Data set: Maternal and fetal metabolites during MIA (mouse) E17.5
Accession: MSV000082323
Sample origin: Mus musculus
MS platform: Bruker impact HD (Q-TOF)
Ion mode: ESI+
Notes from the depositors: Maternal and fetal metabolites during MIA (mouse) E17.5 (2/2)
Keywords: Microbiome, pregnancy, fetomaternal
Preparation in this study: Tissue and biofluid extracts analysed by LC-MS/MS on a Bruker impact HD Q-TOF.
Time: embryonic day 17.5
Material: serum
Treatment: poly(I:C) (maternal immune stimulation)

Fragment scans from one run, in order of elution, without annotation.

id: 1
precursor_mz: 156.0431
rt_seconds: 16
MZ: [156.042, 98.919, 110.066, 96.924]
y: [100, 19, 15, 7]

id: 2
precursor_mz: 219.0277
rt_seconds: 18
MZ: [85.029, 219.027, 144.100, 87.031, 184.984, 177.062, 100.920, 199.997, 158.829, 185.793]
y: [100, 30, 27, 9, 8, 7, 7, 7, 7, 6]

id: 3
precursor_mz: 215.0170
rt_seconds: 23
MZ: [215.019, 193.000, 183.028, 174.993, 101.019, 132.933, 190.975, 119.006, 131.928, 127.041]
y: [100, 10, 10, 9, 9, 7, 7, 6, 5, 5]

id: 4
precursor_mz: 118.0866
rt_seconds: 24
MZ: [118.088, 101.059]
y: [100, 4]

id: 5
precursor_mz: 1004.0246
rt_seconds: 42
MZ: [943.989, 944.988, 84.083, 827.191, 795.554, 498.826, 787.848, 539.280, 705.749, 943.767]
y: [100, 32, 10, 10, 9, 7, 6, 6, 6, 6]

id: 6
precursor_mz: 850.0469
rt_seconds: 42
MZ: [808.005, 850.049, 809.007, 175.989, 675.988, 516.732, 563.959, 198.879, 536.632, 676.992]
y: [100, 75, 37, 24, 18, 16, 15, 12, 12, 12]

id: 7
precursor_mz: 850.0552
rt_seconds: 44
MZ: [807.995, 809.002, 675.980, 272.873, 451.958, 680.741, 546.820, 315.936, 471.696, 543.946]
y: [100, 29, 14, 13, 13, 12, 12, 11, 11, 11]

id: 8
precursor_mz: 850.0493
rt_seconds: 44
MZ: [807.996, 850.039, 809.009, 675.990, 359.952, 807.875, 824.430, 562.475, 660.916, 248.916]
y: [100, 25, 13, 10, 10, 9, 8, 8, 8, 7]

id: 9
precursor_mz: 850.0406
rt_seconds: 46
MZ: [808.002, 850.045, 809.009, 188.852, 516.340, 563.999, 790.001, 675.907, 192.952, 294.978]
y: [100, 55, 11, 9, 9, 8, 8, 8, 8, 8]

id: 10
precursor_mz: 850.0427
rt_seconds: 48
MZ: [808.001, 850.047, 809.005, 807.922, 809.081, 544.811, 675.987, 389.159, 776.483, 304.948]
y: [100, 63, 31, 26, 18, 17, 14, 13, 12, 11]

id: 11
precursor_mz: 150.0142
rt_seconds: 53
MZ: [150.015, 84.960, 131.930, 99.005, 86.992, 132.001, 140.956, 131.053, 85.961, 123.012]
y: [100, 36, 29, 15, 12, 12, 11, 11, 10, 10]

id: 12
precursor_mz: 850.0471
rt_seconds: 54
MZ: [808.003, 850.052, 809.010, 245.945, 675.991, 434.764, 569.587, 809.057, 196.864, 298.980]
y: [100, 65, 20, 19, 19, 14, 13, 13, 13, 12]

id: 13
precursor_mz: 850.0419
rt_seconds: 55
MZ: [807.999, 850.041, 808.997, 675.946, 268.009, 503.917, 355.951, 809.996, 452.976, 807.772]
y: [100, 56, 20, 15, 14, 13, 13, 12, 12, 12]

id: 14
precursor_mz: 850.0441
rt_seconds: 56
MZ: [808.007, 850.042, 809.014, 807.937, 185.952, 584.988, 519.693, 712.896, 175.997, 628.694]
y: [100, 39, 15, 13, 11, 11, 9, 8, 8, 8]

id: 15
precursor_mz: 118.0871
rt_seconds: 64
MZ: [118.087, 118.068, 116.963, 116.999]
y: [100, 16, 8, 5]

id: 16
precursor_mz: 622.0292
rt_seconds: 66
MZ: [622.029, 540.009, 537.206, 393.963, 331.949, 557.958, 569.470, 126.027, 391.975, 457.981]
y: [100, 33, 22, 14, 6, 6, 6, 6, 5, 5]

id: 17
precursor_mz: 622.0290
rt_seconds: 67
MZ: [622.031, 540.018, 477.989, 413.975, 243.941, 231.102, 285.956, 422.148, 269.939, 519.443]
y: [100, 11, 6, 6, 4, 4, 4, 4, 4, 4]

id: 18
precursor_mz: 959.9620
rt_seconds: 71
MZ: [959.960, 677.975, 922.031, 639.930, 857.260, 788.057, 334.879, 787.722, 858.858, 861.871]
y: [100, 12, 12, 8, 8, 7, 7, 6, 6, 6]

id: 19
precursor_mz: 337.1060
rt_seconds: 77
MZ: [337.107, 202.999, 224.957, 272.142, 283.813, 292.989, 306.936, 192.914, 135.003, 265.063]
y: [100, 15, 15, 14, 14, 14, 13, 12, 10, 10]

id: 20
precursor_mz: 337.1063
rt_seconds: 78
MZ: [337.109, 175.874, 146.904, 264.911, 178.000, 203.029, 276.820, 320.832, 229.016, 258.983]
y: [100, 13, 12, 12, 10, 10, 9, 9, 9, 8]

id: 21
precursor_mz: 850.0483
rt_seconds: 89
MZ: [807.992, 850.053, 809.017, 451.946, 173.995, 674.409, 208.895, 411.943, 753.376, 809.104]
y: [100, 44, 32, 15, 14, 12, 11, 11, 10, 10]

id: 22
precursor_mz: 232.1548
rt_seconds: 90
MZ: [232.157, 85.029, 208.004, 193.809, 208.974, 113.063, 162.970, 173.085, 176.976, 128.950]
y: [100, 29, 13, 13, 10, 10, 9, 9, 9, 8]

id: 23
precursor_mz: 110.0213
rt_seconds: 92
MZ: [96.011, 87.005, 99.015, 105.016, 100.018]
y: [100, 63, 32, 14, 11]

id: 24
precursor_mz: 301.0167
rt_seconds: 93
MZ: [221.057, 185.083, 186.092, 223.059, 219.038, 222.065, 112.088, 142.057, 129.068, 227.117]
y: [100, 46, 46, 28, 21, 20, 14, 13, 11, 11]

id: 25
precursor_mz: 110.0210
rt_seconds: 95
MZ: [87.006, 96.011, 110.021, 99.013, 108.019, 85.999]
y: [100, 52, 18, 16, 15, 14]

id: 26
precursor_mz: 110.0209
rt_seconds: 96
MZ: [87.005, 96.010, 98.017, 96.102, 99.014, 108.018, 99.946, 78.000]
y: [100, 89, 19, 18, 15, 14, 13, 10]

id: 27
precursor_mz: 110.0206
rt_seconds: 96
MZ: [96.011, 87.005, 99.007, 97.109, 110.021]
y: [100, 87, 29, 9, 9]

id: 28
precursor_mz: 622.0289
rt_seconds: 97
MZ: [622.027, 540.007, 205.103, 455.988, 353.970, 557.574, 247.953, 309.956, 159.092, 407.051]
y: [100, 14, 13, 7, 7, 6, 6, 6, 6, 6]

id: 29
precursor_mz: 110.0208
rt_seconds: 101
MZ: [87.005, 96.009, 110.022, 98.013, 78.001, 100.950, 88.007, 86.006]
y: [100, 64, 22, 20, 18, 14, 12, 12]

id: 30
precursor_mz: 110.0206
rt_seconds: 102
MZ: [87.005, 96.009, 99.015, 95.012, 97.031, 78.000, 98.016, 105.011, 82.970]
y: [100, 47, 22, 9, 9, 8, 8, 8, 6]

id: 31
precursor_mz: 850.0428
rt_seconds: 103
MZ: [808.002, 850.041, 175.989, 308.968, 451.957, 675.979, 298.849, 583.917, 153.058, 553.063]
y: [100, 36, 18, 16, 16, 16, 14, 13, 12, 12]

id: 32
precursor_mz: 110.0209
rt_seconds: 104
MZ: [87.005, 96.012, 99.014, 105.014, 107.030, 77.998, 100.014]
y: [100, 66, 33, 23, 17, 17, 13]

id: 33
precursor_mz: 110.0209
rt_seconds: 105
MZ: [87.004, 99.013, 96.009, 78.000, 95.012, 96.069, 98.017]
y: [100, 54, 48, 30, 24, 20, 14]

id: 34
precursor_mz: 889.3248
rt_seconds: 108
MZ: [849.342, 849.840, 850.345, 246.155, 874.414, 417.127, 850.852, 875.422, 661.198, 509.157]
y: [100, 74, 67, 33, 30, 21, 19, 18, 15, 14]

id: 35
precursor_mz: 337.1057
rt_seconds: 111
MZ: [337.108, 293.940, 189.080, 180.034, 315.798, 190.965, 190.056, 172.961, 299.846, 146.055]
y: [100, 20, 20, 18, 15, 14, 14, 12, 12, 12]

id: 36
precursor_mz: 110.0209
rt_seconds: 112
MZ: [87.005, 96.010, 99.016, 77.007, 98.008, 83.001, 95.013, 88.004, 81.938, 99.951]
y: [100, 89, 27, 18, 14, 14, 14, 13, 8, 7]

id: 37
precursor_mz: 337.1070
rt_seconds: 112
MZ: [337.104, 255.075, 316.960, 318.071, 263.969, 164.061, 146.060, 195.019, 160.029, 240.134]
y: [100, 22, 22, 14, 13, 12, 12, 12, 12, 12]

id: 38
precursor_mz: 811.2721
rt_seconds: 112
MZ: [771.292, 771.797, 772.300, 718.323, 205.078, 136.076, 695.224, 719.337, 772.813, 700.316]
y: [100, 66, 58, 52, 30, 21, 19, 18, 18, 18]

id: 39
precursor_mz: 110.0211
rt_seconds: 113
MZ: [96.010, 87.005, 99.015, 90.902, 106.854]
y: [100, 95, 29, 10, 8]

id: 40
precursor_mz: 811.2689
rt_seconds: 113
MZ: [771.299, 772.291, 771.787, 718.332, 205.085, 314.134, 86.098, 187.070, 763.292, 302.093]
y: [100, 59, 52, 50, 23, 17, 16, 15, 15, 15]

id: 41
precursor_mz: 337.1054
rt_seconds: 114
MZ: [337.109, 250.982, 239.057, 288.751, 93.071, 278.228, 295.705, 84.959, 139.007, 273.084]
y: [100, 14, 13, 13, 13, 12, 11, 11, 11, 11]

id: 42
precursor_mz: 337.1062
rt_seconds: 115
MZ: [337.101, 177.006, 319.188, 161.027, 177.063, 334.016, 259.939, 314.962, 153.092, 327.883]
y: [100, 13, 12, 12, 12, 12, 11, 11, 10, 10]

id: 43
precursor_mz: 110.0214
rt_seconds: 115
MZ: [99.014, 87.007, 96.012, 105.980, 95.016, 108.020, 78.001]
y: [100, 73, 55, 40, 36, 32, 29]

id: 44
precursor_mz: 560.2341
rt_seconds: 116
MZ: [560.232, 348.169, 251.993, 423.155, 389.048, 524.231, 84.048, 168.071, 474.821, 541.228]
y: [100, 9, 8, 8, 8, 8, 7, 7, 7, 7]

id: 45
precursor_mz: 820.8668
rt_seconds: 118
MZ: [820.872, 129.102, 217.082, 175.106, 232.123, 803.557, 505.235, 604.778, 187.073, 529.206]
y: [100, 32, 31, 28, 20, 17, 17, 16, 15, 14]

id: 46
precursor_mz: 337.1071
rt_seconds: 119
MZ: [337.103, 248.892, 247.019, 268.027, 240.944, 310.985, 251.190, 240.995, 158.061, 216.901]
y: [100, 14, 13, 12, 11, 11, 11, 10, 10, 10]

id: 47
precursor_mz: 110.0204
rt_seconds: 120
MZ: [87.005, 96.010, 97.010, 99.014, 78.001, 105.013, 90.946, 92.906]
y: [100, 40, 17, 17, 16, 16, 11, 11]

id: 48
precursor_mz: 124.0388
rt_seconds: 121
MZ: [124.040, 113.955]
y: [100, 4]

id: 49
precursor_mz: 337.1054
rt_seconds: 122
MZ: [337.106, 255.292, 335.216, 112.993, 147.100, 324.021, 300.038, 289.056, 322.915, 192.972]
y: [100, 8, 8, 8, 8, 8, 7, 7, 7, 6]

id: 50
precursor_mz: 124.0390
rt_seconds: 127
MZ: [124.039, 80.058]
y: [100, 10]

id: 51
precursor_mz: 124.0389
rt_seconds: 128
MZ: [124.040, 114.014]
y: [100, 14]

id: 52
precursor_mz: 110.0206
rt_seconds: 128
MZ: [87.004, 96.012, 95.013, 99.014, 97.028, 97.012, 107.018, 98.006, 96.995, 108.019]
y: [100, 73, 52, 52, 33, 29, 26, 25, 23, 23]

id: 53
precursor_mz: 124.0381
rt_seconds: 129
MZ: [124.039, 115.857, 90.948, 80.051, 113.959, 97.991]
y: [100, 18, 12, 11, 7, 5]

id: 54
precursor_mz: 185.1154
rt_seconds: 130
MZ: [185.115, 163.114, 181.126, 161.970, 131.049, 113.991, 86.894, 127.093, 157.991, 113.960]
y: [100, 17, 14, 14, 13, 10, 7, 6, 6, 6]

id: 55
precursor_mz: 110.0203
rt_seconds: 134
MZ: [87.003, 99.013, 96.012, 105.015, 95.991, 105.002, 87.050]
y: [100, 56, 54, 26, 22, 20, 10]

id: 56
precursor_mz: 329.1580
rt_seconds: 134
MZ: [329.158, 149.071, 327.114, 204.119, 151.113, 177.096, 237.143, 295.014, 178.978, 281.901]
y: [100, 9, 8, 8, 7, 6, 6, 6, 6, 6]

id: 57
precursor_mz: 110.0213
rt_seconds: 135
MZ: [96.011, 78.001, 87.006, 98.016, 98.004, 110.019, 97.988, 99.012]
y: [100, 32, 30, 15, 12, 12, 9, 8]

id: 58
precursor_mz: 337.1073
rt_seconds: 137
MZ: [337.107, 203.958, 97.103, 113.053, 181.004, 182.936, 186.873, 257.009, 167.056, 297.043]
y: [100, 10, 10, 10, 9, 8, 7, 7, 7, 6]

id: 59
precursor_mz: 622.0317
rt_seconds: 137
MZ: [622.032, 540.004, 477.985, 274.933, 413.964, 541.017, 245.938, 277.316, 598.149, 570.880]
y: [100, 16, 7, 6, 6, 6, 6, 6, 6, 6]

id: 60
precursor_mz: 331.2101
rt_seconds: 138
MZ: [331.209, 329.194, 149.060, 149.017, 150.061, 199.999, 99.004, 300.283, 174.982, 247.237]
y: [100, 41, 14, 9, 7, 7, 6, 6, 6, 6]

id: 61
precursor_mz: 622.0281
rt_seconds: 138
MZ: [622.032, 540.002, 554.232, 562.276, 329.957, 455.972, 536.234, 538.290, 285.947, 291.941]
y: [100, 8, 7, 7, 7, 6, 6, 6, 5, 5]

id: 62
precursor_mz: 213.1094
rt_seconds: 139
MZ: [213.113, 163.012, 149.941, 195.137, 185.022]
y: [100, 11, 10, 8, 7]

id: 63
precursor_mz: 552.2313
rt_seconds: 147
MZ: [552.226, 526.999, 199.122, 524.238, 518.203, 277.087, 539.009, 422.449, 534.208, 418.165]
y: [100, 15, 7, 6, 6, 6, 5, 4, 4, 4]

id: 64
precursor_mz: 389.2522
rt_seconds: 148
MZ: [389.252, 181.047, 221.829, 228.920, 285.072, 367.008, 240.994, 313.989, 228.186, 79.022]
y: [100, 4, 4, 4, 3, 3, 3, 3, 3, 3]

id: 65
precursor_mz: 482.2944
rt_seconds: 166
MZ: [464.288, 215.177, 126.023, 465.294, 339.275, 321.257, 233.049, 191.147, 91.993, 304.942]
y: [100, 33, 28, 25, 19, 18, 17, 16, 15, 15]

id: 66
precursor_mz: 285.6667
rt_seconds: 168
MZ: [224.124, 263.150, 215.118, 233.127, 272.158, 251.139, 199.099, 179.084, 262.857, 269.922]
y: [100, 58, 55, 52, 37, 36, 34, 24, 23, 23]

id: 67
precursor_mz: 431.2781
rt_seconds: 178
MZ: [431.279, 369.935, 172.052, 390.025, 194.924, 222.119, 346.283, 202.016, 292.112, 413.298]
y: [100, 13, 11, 10, 8, 8, 8, 8, 8, 8]

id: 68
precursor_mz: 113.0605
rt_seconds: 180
MZ: [113.061, 90.947]
y: [100, 10]

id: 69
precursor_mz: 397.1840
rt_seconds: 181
MZ: [397.185, 373.150, 257.974, 278.012, 278.950, 243.074, 248.009, 327.157, 151.112, 303.232]
y: [100, 18, 17, 16, 14, 13, 13, 12, 12, 11]

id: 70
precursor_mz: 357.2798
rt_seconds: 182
MZ: [357.277, 161.135, 135.114, 355.283, 163.154, 145.102, 254.190, 215.183, 189.134, 95.088]
y: [100, 31, 25, 19, 17, 17, 16, 16, 14, 14]

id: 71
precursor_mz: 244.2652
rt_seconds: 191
MZ: [202.222, 172.995, 139.959, 80.946, 160.991, 189.159, 216.938, 222.029, 154.024, 227.256]
y: [100, 94, 89, 78, 78, 72, 72, 72, 56, 42]

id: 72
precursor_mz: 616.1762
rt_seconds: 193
MZ: [616.176, 498.151, 557.163, 558.169, 614.186, 499.151, 497.143, 559.166, 555.094, 496.149]
y: [100, 20, 15, 9, 8, 7, 4, 3, 3, 2]

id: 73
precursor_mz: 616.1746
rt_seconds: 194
MZ: [616.177, 557.163, 498.152, 558.167, 499.159, 497.140, 559.165, 614.160, 614.182, 555.165]
y: [100, 31, 17, 15, 7, 7, 4, 4, 3, 3]

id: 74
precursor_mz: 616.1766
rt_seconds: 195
MZ: [616.180, 557.163, 498.150, 558.170, 614.182, 497.147, 499.157, 483.127, 614.145, 559.170]
y: [100, 31, 19, 12, 7, 7, 5, 3, 3, 3]

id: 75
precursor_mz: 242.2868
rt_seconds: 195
MZ: [242.285, 228.995, 229.091, 213.109, 177.018, 179.003, 97.994, 223.171, 178.973, 197.091]
y: [100, 13, 12, 11, 10, 10, 9, 9, 8, 7]

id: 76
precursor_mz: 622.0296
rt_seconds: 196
MZ: [622.032, 212.920, 557.533, 455.990, 329.954, 327.972, 500.167, 324.137, 619.294, 228.910]
y: [100, 8, 8, 8, 7, 7, 6, 6, 6, 6]

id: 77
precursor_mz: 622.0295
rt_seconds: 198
MZ: [622.028, 558.010, 393.975, 247.933, 540.016, 414.892, 213.899, 374.953, 559.175, 413.975]
y: [100, 13, 11, 10, 9, 9, 9, 9, 9, 8]

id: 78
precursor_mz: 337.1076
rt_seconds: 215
MZ: [337.108, 212.985, 318.098, 266.885, 258.962, 331.211, 103.056, 249.184, 335.230, 311.950]
y: [100, 11, 11, 9, 9, 9, 8, 8, 8, 8]

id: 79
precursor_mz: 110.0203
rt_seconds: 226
MZ: [87.006, 99.950, 99.011, 106.012, 79.017, 98.941]
y: [100, 41, 26, 25, 13, 9]

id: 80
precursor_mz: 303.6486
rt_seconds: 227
MZ: [184.071, 106.088, 240.102, 181.030, 216.974, 299.915, 98.094, 223.071, 181.058, 202.949]
y: [100, 68, 59, 58, 44, 38, 35, 35, 33, 30]

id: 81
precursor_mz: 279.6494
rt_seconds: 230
MZ: [184.073, 190.964, 104.108, 167.045, 216.976, 258.047, 228.976, 86.100, 112.988, 254.997]
y: [100, 55, 37, 36, 36, 30, 22, 19, 19, 19]

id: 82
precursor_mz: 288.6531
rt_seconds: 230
MZ: [184.077, 287.133, 214.940, 240.100, 216.981, 226.936, 239.093, 274.026, 276.129, 85.095]
y: [100, 50, 48, 48, 27, 22, 22, 21, 20, 19]

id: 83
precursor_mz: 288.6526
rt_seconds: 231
MZ: [287.135, 184.075, 256.001, 240.102, 270.965, 181.029, 274.014, 283.100, 195.073, 199.937]
y: [100, 99, 63, 60, 45, 40, 40, 35, 32, 31]

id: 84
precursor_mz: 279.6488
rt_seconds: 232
MZ: [184.075, 172.952, 162.949, 125.001, 104.107, 240.103, 228.978, 198.970, 167.046, 259.116]
y: [100, 32, 29, 28, 22, 20, 19, 16, 16, 14]

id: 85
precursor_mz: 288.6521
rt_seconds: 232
MZ: [184.073, 214.944, 256.000, 270.966, 180.959, 207.046, 81.074, 240.101, 162.947, 249.102]
y: [100, 34, 29, 25, 21, 21, 20, 19, 18, 16]

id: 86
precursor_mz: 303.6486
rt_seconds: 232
MZ: [104.107, 184.074, 216.981, 118.923, 172.955, 125.001, 198.969, 300.039, 86.099, 240.108]
y: [100, 94, 45, 34, 32, 25, 22, 21, 20, 16]

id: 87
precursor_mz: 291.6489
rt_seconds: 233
MZ: [184.074, 104.106, 228.978, 240.104, 81.069, 86.096, 255.131, 136.931, 93.069, 131.002]
y: [100, 62, 40, 39, 31, 30, 30, 25, 25, 24]

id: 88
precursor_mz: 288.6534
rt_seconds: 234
MZ: [184.072, 246.990, 240.104, 251.040, 195.081, 216.975, 136.933, 167.002, 168.025, 198.093]
y: [100, 56, 54, 44, 38, 35, 34, 32, 32, 30]

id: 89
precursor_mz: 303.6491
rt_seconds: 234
MZ: [104.110, 125.003, 112.990, 184.073, 139.036, 148.039, 118.921, 240.099, 181.032, 216.028]
y: [100, 84, 64, 61, 54, 52, 48, 45, 43, 43]

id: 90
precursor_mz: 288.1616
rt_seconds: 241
MZ: [118.923, 184.074, 181.028, 198.968, 236.983, 74.976, 266.813, 243.922, 137.071, 183.012]
y: [100, 80, 55, 55, 51, 49, 49, 47, 45, 45]

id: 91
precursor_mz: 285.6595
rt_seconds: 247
MZ: [277.151, 180.959, 228.982, 276.833, 136.937, 184.076, 198.967, 210.960, 216.979, 284.143]
y: [100, 40, 36, 36, 33, 32, 30, 28, 28, 25]

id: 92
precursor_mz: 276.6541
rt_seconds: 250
MZ: [184.073, 228.980, 85.103, 216.976, 240.113, 146.013, 261.054, 214.946, 165.990, 166.791]
y: [100, 51, 46, 32, 29, 28, 25, 24, 22, 22]

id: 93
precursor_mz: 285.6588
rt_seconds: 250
MZ: [277.159, 154.942, 276.863, 104.108, 162.950, 131.001, 216.979, 261.752, 281.026, 274.879]
y: [100, 89, 66, 61, 55, 53, 49, 45, 43, 41]

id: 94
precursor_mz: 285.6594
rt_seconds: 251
MZ: [184.070, 277.153, 104.109, 83.085, 154.945, 269.322, 276.749, 181.151, 216.999, 270.006]
y: [100, 93, 88, 81, 76, 73, 63, 56, 49, 44]

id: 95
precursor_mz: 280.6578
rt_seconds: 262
MZ: [104.108, 216.979, 136.933, 184.070, 163.016, 242.286, 158.042, 262.087, 224.951, 158.012]
y: [100, 73, 56, 54, 42, 40, 31, 31, 30, 27]

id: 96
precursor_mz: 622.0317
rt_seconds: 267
MZ: [622.036, 378.978, 477.982, 540.010, 393.978, 530.545, 591.989, 541.027, 247.930, 368.057]
y: [100, 18, 16, 13, 11, 11, 11, 10, 10, 10]

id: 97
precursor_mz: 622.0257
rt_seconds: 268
MZ: [622.030, 619.366, 247.938, 308.952, 456.011, 497.016, 104.109, 415.974, 338.945, 431.437]
y: [100, 11, 8, 8, 7, 7, 7, 6, 6, 5]

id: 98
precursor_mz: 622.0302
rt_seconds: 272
MZ: [622.028, 355.212, 578.177, 384.952, 575.084, 477.917, 244.872, 601.498, 526.839, 353.191]
y: [100, 14, 13, 11, 10, 10, 9, 9, 9, 9]

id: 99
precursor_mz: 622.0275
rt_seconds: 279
MZ: [622.029, 540.005, 577.455, 358.932, 572.123, 287.947, 393.971, 351.912, 570.022, 558.216]
y: [100, 15, 10, 10, 10, 9, 9, 9, 9, 9]

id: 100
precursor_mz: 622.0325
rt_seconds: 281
MZ: [622.033, 289.939, 455.989, 415.977, 213.084, 343.911, 540.540, 342.945, 189.940, 274.937]
y: [100, 11, 10, 10, 9, 9, 9, 9, 8, 8]
